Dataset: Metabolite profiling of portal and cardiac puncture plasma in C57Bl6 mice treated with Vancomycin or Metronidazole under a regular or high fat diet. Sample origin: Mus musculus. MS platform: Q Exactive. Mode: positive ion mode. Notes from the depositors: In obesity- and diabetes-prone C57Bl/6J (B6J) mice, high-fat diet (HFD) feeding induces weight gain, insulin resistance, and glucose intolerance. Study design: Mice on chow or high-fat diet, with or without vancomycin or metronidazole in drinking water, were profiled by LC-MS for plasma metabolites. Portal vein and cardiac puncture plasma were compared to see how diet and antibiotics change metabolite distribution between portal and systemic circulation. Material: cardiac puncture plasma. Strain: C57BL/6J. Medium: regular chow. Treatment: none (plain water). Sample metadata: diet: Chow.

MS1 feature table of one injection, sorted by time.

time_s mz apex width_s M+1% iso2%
374 77.037 1.3e6 3 - -
374 160.071 1.1e6 3 - -
374 118.064 2.6e6 3 - -
374 188.021 1.3e6 3 - -
374 160.074 1.3e6 3 - -
374 123.060 1.0e6 3 - -
374 533.430 7.0e5 1 - -
375 331.066 2.3e6 3 - -
375 78.045 1.6e6 1 - -
375 160.134 6.9e5 2 - -
376 130.158 1.6e6 1 - -
376 332.060 1.3e6 2 - -
376 640.307 1.2e6 2 - -
376 454.075 2.8e6 2 - -
376 230.083 2.7e6 3 - -
376 160.076 1.1e6 1 - -
376 77.037 6.8e5 1 - -
376 773.069 1.0e6 2 - -
376 354.135 7.2e5 1 - -
377 273.017 8.8e5 4 - -
377 216.084 7.3e5 21 - -
377 127.021 2.3e6 4 - -
377 158.026 9.4e5 23 - -
377 271.272 9.2e5 2 - -
377 194.036 1.7e6 3 - -
377 146.980 7.3e5 13 - -
377 204.074 4.7e5 1 - -
377 141.000 4.4e5 1 - -
377 209.046 2.0e5 2 - -
378 626.075 2.7e6 2 15 34
378 108.011 2.7e6 3 - -
378 211.062 2.6e6 3 13 37
378 523.045 1.3e6 3 - -
378 127.018 1.2e6 4 - -
378 143.048 1.1e6 2 - -
378 466.326 4.3e5 1 - -
378 378.044 3.8e5 2 - -
378 400.026 3.2e5 1 - -
378 751.089 3.0e5 1 - -
378 398.030 1.8e6 5 - -
378 525.041 2.9e5 1 - -
378 122.096 4.3e5 13 - -
378 333.124 4.3e5 4 - -
378 278.209 3.0e5 2 - -
378 192.088 2.3e5 1 - -
378 96.371 2.2e5 2 - -
378 527.294 1.5e6 3 - -
378 163.132 7.5e5 20 - -
378 149.999 5.5e5 3 - -
378 309.178 3.2e5 2 - -
378 80.020 2.1e5 5 - -
378 112.050 2.0e5 2 - -
379 219.075 8.6e5 3 - -
379 80.024 4.8e5 13 - -
379 300.199 2.7e5 7 - -
379 237.085 2.0e5 2 - -
379 81.017 1.0e6 18 - -
379 126.030 2.9e5 1 - -
379 130.060 2.1e5 7 - -
379 467.295 2.1e5 4 - -
379 286.272 6.0e5 3 25 -
379 149.007 2.1e5 4 - -
379 195.122 1.0e6 19 - -
379 143.154 2.4e5 17 - -
380 503.293 6.2e5 3 - -
380 124.086 4.5e5 5 - -
380 146.153 2.6e5 2 - -
380 341.081 2.6e5 2 - -
380 278.123 2.3e5 2 - -
380 169.985 9.4e5 3 - -
380 126.028 5.8e5 4 - -
380 240.179 2.3e5 4 - -
380 114.091 2.0e5 11 - -
380 83.060 4.2e5 17 - -
380 457.310 2.7e5 3 46 -
380 451.088 2.7e5 3 13 -
380 256.174 1.9e5 11 - -
381 128.017 2.6e6 1 - -
381 257.094 4.2e5 3 - -
381 142.158 2.5e5 3 - -
381 141.065 2.4e5 3 - -
381 173.164 5.5e5 3 - -
381 132.101 3.6e5 4 - -
381 199.041 2.3e5 3 - -
381 87.055 2.1e5 6 - -
381 143.081 2.5e5 3 - -
381 476.304 1.1e6 4 23 6
381 151.096 6.2e5 17 - -
381 220.107 2.2e5 3 - -
381 126.054 1.8e5 6 - -
382 327.065 1.4e6 4 - -
382 423.268 7.0e5 3 22 -
382 438.295 4.0e5 3 28 -
382 183.068 1.1e6 4 10 6
382 561.327 3.9e5 6 - -
382 548.272 3.0e5 3 40 -
382 173.070 2.7e5 3 - -
382 191.081 9.5e5 4 - -
382 265.080 8.5e5 3 - -
382 202.061 5.9e5 1 - -
382 207.112 5.6e5 3 - -
382 255.078 2.6e5 3 - -
382 359.161 2.6e5 2 - -
383 528.295 2.3e5 3 - -
383 204.064 3.5e5 3 - -
383 192.088 1.9e5 3 - -
383 579.190 1.9e5 2 - -
384 221.091 2.2e6 3 13 -
384 560.324 1.3e6 6 - -
384 104.061 5.4e5 3 - -
384 502.290 2.7e6 3 27 -
384 226.052 2.5e6 4 15 -
384 604.141 2.4e6 3 30 18
384 281.111 2.1e6 3 14 -
384 121.064 8.7e5 4 - -
384 138.091 5.3e5 4 - -
384 426.082 3.9e5 4 - -
384 167.015 2.6e5 3 - -
384 524.272 2.5e5 3 - -
384 504.304 7.1e5 3 26 -
384 565.279 5.4e5 4 - -
385 121.087 2.4e5 4 - -
385 220.062 1.8e5 3 - -
385 203.052 8.1e5 5 - -
385 626.122 5.3e5 3 38 9
385 480.306 2.2e6 3 27 -
385 425.078 1.7e6 4 - -
385 193.096 5.9e5 4 - -
385 316.209 1.9e5 3 - -
385 246.015 1.0e6 6 11 -
385 204.056 8.4e5 2 - -
385 318.179 3.0e5 3 - -
385 100.075 2.1e5 18 - -
385 308.192 2.0e5 2 - -
386 217.103 2.7e5 9 - -
386 205.096 6.4e5 3 15 -
386 264.050 5.2e5 3 14 -
386 244.225 3.6e5 3 - -
386 272.231 2.9e5 3 - -
386 468.306 2.6e5 3 - -
386 512.464 2.5e5 3 33 -
386 139.122 2.4e5 3 - -
386 184.063 2.4e5 4 - -
386 500.273 5.0e5 4 28 -
387 204.058 3.3e5 4 - -
387 277.174 2.0e5 2 - -
387 315.135 5.8e5 3 21 -
387 285.288 4.2e5 3 21 -
388 220.135 2.3e5 3 - -
388 385.376 5.7e5 3 - -
388 443.295 1.4e6 4 26 -
388 476.272 1.0e6 3 21 -
388 441.279 3.5e5 3 27 -
388 123.091 2.0e5 17 - -
388 762.459 4.4e5 3 42 -
388 116.106 2.1e5 10 - -
388 468.342 1.9e5 3 - -
389 617.349 4.0e5 3 - -
389 77.293 2.6e5 3 - -
389 639.331 5.6e5 3 38 -
389 120.080 1.4e6 3 9 -
389 353.142 8.5e5 4 20 -
389 430.308 4.1e5 6 - -
389 312.186 2.5e5 3 - -
389 618.352 2.0e5 2 - -
390 409.288 1.7e6 6 - -
390 264.194 2.7e5 4 - -
390 391.282 2.5e5 22 - -
390 90.275 2.0e5 4 - -
390 373.123 1.9e5 3 - -
390 449.282 1.8e6 5 21 -
390 171.148 1.6e6 4 12 -
390 156.101 4.1e5 6 8 -
391 410.292 4.0e5 5 - -
391 156.137 3.5e5 4 - -
391 214.154 6.1e5 5 - -
391 106.823 3.3e5 6 - -
391 272.206 7.9e5 5 16 -
392 101.070 8.5e5 15 - -
392 100.111 6.3e5 4 10 -
392 90.976 5.7e5 8 - -
392 128.106 4.8e5 4 - -
392 146.153 4.7e5 3 - -
392 130.158 4.1e5 6 16 -
392 102.127 1.5e6 20 - -
392 173.077 3.6e5 5 - -
392 217.103 2.0e5 5 - -
392 124.086 5.5e5 16 - -
392 141.000 3.2e5 12 - -
393 101.070 8.0e5 4 - -
393 399.305 7.8e5 3 26 -
393 204.039 1.9e5 6 - -
393 200.073 6.3e5 3 11 -
393 357.345 4.6e5 3 27 -
394 115.069 2.8e6 1 - -
394 394.182 6.3e5 5 17 34
394 240.179 1.8e5 6 - -
394 201.068 2.6e5 3 - -
394 135.101 2.0e5 8 - -
394 249.105 1.9e6 3 8 -
394 160.132 5.1e5 3 - -
394 520.330 8.2e5 4 30 -
394 289.045 6.7e5 3 8 52
394 456.402 3.1e5 2 31 -
394 489.223 1.9e5 3 - -
395 86.071 5.2e5 3 - -
395 245.184 2.2e5 4 - -
395 790.603 1.3e6 3 52 9
395 115.063 9.1e5 3 - -
395 173.070 2.9e6 1 - -
395 354.182 6.1e5 3 22 -
395 116.070 2.5e5 4 - -
395 454.386 2.2e5 3 - -
395 286.128 2.0e5 2 14 -
395 350.180 1.9e5 3 - -
396 604.350 9.4e5 5 31 10
396 280.073 5.1e5 3 14 -
396 766.603 2.4e5 3 44 -
396 766.568 1.6e6 4 49 -
396 115.069 1.4e6 2 - -
396 415.300 5.1e5 3 26 -
396 340.282 2.2e5 3 - -
396 259.104 2.2e5 3 - -
397 764.551 3.2e5 3 52 -
397 86.948 3.2e5 1 - -
397 89.615 2.6e5 2 - -
397 89.617 4.4e5 3 - -
397 89.615 3.0e5 3 - -
397 86.949 1.0e6 1 - -
397 87.060 4.7e5 1 13 -
397 427.386 3.6e5 3 24 -
398 792.582 2.2e6 4 48 -
398 794.597 1.9e6 5 51 -
398 796.576 1.4e6 4 48 -
399 146.092 6.6e5 4 4 -
399 792.545 6.1e5 3 - -
399 146.059 2.7e5 3 - -
399 272.256 1.9e5 5 - -
399 796.612 7.9e5 4 51 -
399 227.078 2.9e5 2 - -
399 87.061 1.9e6 3 - -
399 87.060 1.3e6 3 - -
399 794.560 4.3e5 4 - -
399 195.639 3.0e5 2 - -
400 86.948 2.8e6 3 - -
400 159.091 6.9e5 3 7 -
400 86.726 6.1e5 2 - -
400 86.724 4.1e5 2 - -
400 793.549 2.9e5 3 - -
400 157.075 2.0e5 3 - -
400 276.099 2.0e5 2 - -
400 428.371 1.1e6 3 29 9
400 778.531 5.2e5 3 43 -
400 249.059 2.0e5 3 - -
400 132.080 1.9e5 3 - -
400 87.396 2.2e6 1 - -
400 768.547 4.1e5 2 68 -
400 237.086 2.0e5 2 - -
400 426.355 2.4e6 3 31 -
400 87.507 1.4e6 1 - -
400 798.591 5.8e5 3 44 -
400 329.314 4.9e5 3 19 -
401 87.174 1.7e6 3 - -
401 87.172 1.1e6 2 - -
401 742.569 8.2e5 3 39 -
401 362.295 2.5e5 2 - -
401 196.897 1.9e5 2 - -
402 87.508 2.3e6 2 - -
402 196.646 5.1e5 3 - -
402 301.119 2.4e5 2 - -
402 84.282 1.3e6 1 - -
402 87.619 4.0e5 3 - -
402 770.561 9.0e5 5 68 -
402 84.393 8.2e5 1 - -
402 117.065 3.9e5 3 - -
402 770.596 7.5e5 5 36 -
402 209.091 3.1e5 4 - -
403 399.355 2.2e5 2 - -
403 773.616 2.7e5 5 - -
403 87.509 1.8e6 1 - -
403 759.623 7.4e5 4 - -
403 759.677 2.5e5 4 - -
404 184.072 1.4e6 8 - -
404 84.505 8.2e5 3 - -
404 424.339 6.7e5 4 27 -
404 84.730 2.2e5 3 - -
404 84.059 2.0e5 5 - -
404 84.619 1.1e6 2 - -
404 270.216 2.4e5 1 - -
405 189.890 3.2e5 5 - -
405 84.619 1.1e6 3 - -
405 189.639 8.5e5 5 - -
405 84.507 2.6e6 5 - -
405 84.505 1.4e6 4 - -
405 84.617 6.0e5 6 - -
406 124.999 1.9e5 2 - -
406 425.284 2.0e5 4 - -
406 744.548 2.6e6 3 53 -
407 744.584 2.3e6 4 45 -
407 746.562 1.4e6 4 56 -
407 774.628 2.1e5 6 - -
407 81.393 2.0e5 3 - -
407 748.575 4.5e5 3 - -
407 746.600 2.7e6 3 55 12
407 730.533 2.7e6 3 42 -
407 763.590 2.3e6 6 19 3
407 718.568 7.3e5 3 36 -
407 398.324 7.2e5 3 - -
407 716.553 3.7e5 3 60 -
407 781.047 3.1e5 4 80 24
407 754.529 3.1e5 3 - -
407 769.552 3.0e5 5 93 -
407 380.253 2.7e5 2 - -
407 81.617 8.4e5 3 - -
407 134.026 2.1e5 3 - -
407 791.628 2.1e5 3 - -
408 166.085 2.7e6 1 - -
408 102.127 1.6e6 2 - -
408 232.081 7.8e5 3 10 -
408 564.355 6.1e5 3 34 -
408 720.548 5.9e5 3 66 -
408 81.728 3.4e5 3 11 -
408 774.556 3.2e5 3 57 -
408 204.075 2.6e5 2 - -
408 175.049 2.4e5 3 - -
408 749.581 2.1e5 2 - -
408 182.029 2.0e5 2 - -
408 81.727 2.0e5 3 - -
408 206.091 1.4e6 3 12 -
408 234.097 1.2e6 3 15 -
408 81.615 5.0e5 3 - -
408 276.099 4.5e5 3 - -
408 188.081 2.1e5 3 - -
408 690.537 2.0e5 3 53 -
408 768.543 1.9e5 4 - -
408 399.327 1.9e5 3 - -
408 120.080 2.0e6 1 - -
408 228.073 7.8e5 4 - -
408 254.063 4.8e5 3 14 -
408 88.075 3.7e5 4 - -
409 720.584 1.5e6 4 44 12
409 706.532 1.5e6 3 45 12
409 226.057 2.5e5 3 - -
409 653.331 2.1e5 4 29 -
409 260.105 2.0e5 3 - -
409 301.283 2.2e6 3 17 2
409 102.127 2.1e6 2 - -
409 648.375 1.2e6 4 34 10
409 371.324 4.4e5 4 23 -
409 151.096 3.2e5 11 - -
409 275.115 2.9e5 3 - -
410 193.096 1.7e6 4 12 -
410 213.062 1.3e6 5 12 -
410 176.070 6.0e5 4 13 -
410 347.140 5.4e5 3 22 -
410 393.306 3.1e5 3 31 -
410 369.122 2.6e5 3 20 -
410 128.130 2.1e6 1 - -
410 191.080 1.9e6 4 11 -
410 146.979 6.3e5 4 - -
410 272.206 4.6e5 3 11 -
410 396.308 2.4e5 4 33 -
410 130.049 2.1e5 6 - -
410 144.981 1.2e6 5 - -
410 252.180 2.3e5 3 14 -
410 102.127 2.2e6 1 - -
410 118.064 2.5e5 12 - -
410 250.178 2.1e5 4 - -
411 114.066 3.7e5 11 - -
411 129.134 3.2e5 1 - -
411 427.300 3.0e5 10 - -
411 149.059 6.5e5 3 10 -
411 131.048 4.7e5 3 - -
411 167.083 3.0e5 4 - -
411 190.085 2.5e5 3 - -
411 102.127 2.5e6 1 - -
411 221.091 4.0e5 4 - -
411 188.067 2.7e5 2 - -
411 210.049 2.0e6 4 10 -
411 127.124 1.0e6 3 - -
411 141.000 3.0e5 37 - -
411 352.068 2.5e5 4 11 -
411 172.123 2.2e5 3 - -
412 776.571 2.7e5 4 41 -
412 384.094 2.2e5 3 - -
412 157.109 2.0e5 3 - -
412 218.099 1.0e6 3 - -
413 372.308 9.9e5 3 24 2
413 370.292 6.6e5 3 26 -
413 130.158 5.0e5 5 - -
413 88.112 4.4e5 4 - -
413 101.070 8.2e5 6 - -
414 102.127 2.8e6 2 - -
414 347.148 8.1e5 4 23 -
414 369.130 1.9e5 2 18 -
414 195.122 5.3e5 34 - -
415 130.097 8.6e5 4 6 -
415 204.044 1.9e5 2 - -
415 101.070 9.2e5 2 5 -
415 173.078 4.2e5 6 11 -
